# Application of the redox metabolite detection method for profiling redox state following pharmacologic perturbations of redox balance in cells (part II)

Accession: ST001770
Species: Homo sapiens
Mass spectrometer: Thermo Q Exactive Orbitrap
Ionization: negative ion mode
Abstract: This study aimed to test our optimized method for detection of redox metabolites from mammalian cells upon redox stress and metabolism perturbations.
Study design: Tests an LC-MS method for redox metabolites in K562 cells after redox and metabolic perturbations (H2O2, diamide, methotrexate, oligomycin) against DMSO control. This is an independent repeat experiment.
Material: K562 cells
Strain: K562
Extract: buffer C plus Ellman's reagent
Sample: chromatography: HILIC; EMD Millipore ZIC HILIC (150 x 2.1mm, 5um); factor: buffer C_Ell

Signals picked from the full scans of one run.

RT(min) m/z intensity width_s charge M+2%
7.53 323.063 1.5e5 25 - -
7.53 235.171 1.1e5 77 - -
7.53 308.013 5.8e4 28 - -
7.55 393.093 1.1e5 11 1 -
7.57 279.036 2.0e5 14 1 -
7.57 222.044 1.2e5 20 - -
7.61 80.965 2.2e5 87 - -
7.61 414.072 1.3e5 17 1 -
7.61 387.019 6.1e4 21 - -
7.61 154.015 5.8e4 72 - -
7.64 188.940 7.0e4 15 - -
7.68 233.031 1.1e5 20 - -
7.72 222.099 2.2e5 11 - -
7.72 348.030 1.7e5 21 1 -
7.72 283.069 1.1e5 16 - -
7.72 293.069 8.4e4 17 - -
7.75 112.988 4.4e5 39 - -
7.75 259.005 2.6e5 13 1 8
7.75 127.004 7.5e4 41 - -
7.79 91.022 9.2e5 15 - -
7.79 115.076 3.5e5 84 - -
7.79 159.066 7.3e4 24 - -
7.79 134.047 6.6e4 39 - -
7.79 354.068 5.8e4 25 - -
7.79 168.050 5.8e4 33 - -
7.79 378.086 5.6e4 12 - -
7.82 383.048 6.8e5 84 - -
7.82 254.698 5.8e5 11 3 -
7.82 162.041 2.0e5 56 - -
7.82 283.030 9.1e4 15 - -
7.82 207.034 8.9e4 35 - -
7.82 347.110 8.3e4 10 - -
7.82 227.079 6.9e4 11 - -
7.82 308.099 6.4e4 11 - -
7.82 154.088 6.1e4 20 - -
7.82 359.120 5.8e4 11 - -
7.84 383.115 2.6e5 14 - -
7.84 378.073 7.5e4 21 - -
7.84 369.111 7.3e4 13 - -
7.86 101.024 9.9e5 28 - -
7.86 403.556 9.6e5 14 2 -
7.86 808.124 7.4e5 15 1 12
7.86 366.110 6.0e5 15 - -
7.86 132.030 2.1e5 17 - -
7.86 131.035 2.1e5 22 - -
7.86 253.093 1.3e5 13 - -
7.86 242.052 1.3e5 10 - -
7.86 830.104 1.0e5 15 1 -
7.86 125.024 9.7e4 22 - -
7.86 228.000 8.7e4 16 - -
7.86 386.035 8.2e4 23 - -
7.86 360.131 7.7e4 13 1 -
7.86 417.189 7.6e4 10 1 -
7.86 284.039 7.1e4 17 1 -
7.86 259.046 6.8e4 24 - -
7.86 114.020 6.6e4 102 - -
7.86 190.072 6.5e4 9 - -
7.86 263.041 6.4e4 17 - -
7.86 365.121 6.3e4 13 - -
7.86 344.036 5.8e4 12 - -
7.86 234.697 5.7e4 7 - -
7.88 353.073 3.5e5 15 - -
7.88 370.100 2.9e5 13 - -
7.88 353.157 1.0e5 10 - -
7.90 111.009 9.1e5 9 1 -
7.90 87.009 8.3e5 54 - -
7.90 161.046 4.3e5 20 - -
7.90 215.033 4.2e5 13 - -
7.90 143.035 3.7e5 20 - -
7.90 153.017 3.2e5 20 - -
7.90 382.064 3.2e5 16 - -
7.90 364.053 1.8e5 33 - -
7.90 217.030 1.6e5 13 - -
7.90 403.062 1.4e5 16 - -
7.90 95.014 1.3e5 20 - -
7.90 257.030 1.1e5 15 - -
7.90 196.075 1.0e5 11 - -
7.90 297.883 8.7e4 35 - -
7.90 196.029 8.7e4 43 - -
7.90 152.035 8.6e4 91 - -
7.90 277.033 8.4e4 11 - -
7.90 371.084 8.3e4 16 - -
7.90 246.000 7.6e4 14 - -
7.90 172.025 6.3e4 20 - -
7.90 176.028 6.3e4 67 - -
7.90 397.080 5.7e4 21 - -
7.90 401.124 5.7e4 15 - -
7.90 210.987 5.6e4 11 - -
7.93 379.070 2.8e5 23 1 -
7.93 200.068 1.7e5 13 - -
7.93 151.997 1.4e5 22 - -
7.93 168.082 1.3e5 115 - -
7.93 137.987 7.7e4 20 - -
7.93 303.036 7.7e4 17 - -
7.93 324.058 7.6e4 14 - -
7.97 315.094 8.2e5 11 1 5
7.97 290.088 5.2e5 14 1 -
7.97 322.083 5.1e5 12 - -
7.97 75.009 4.6e5 86 - -
7.97 135.025 2.2e5 13 - -
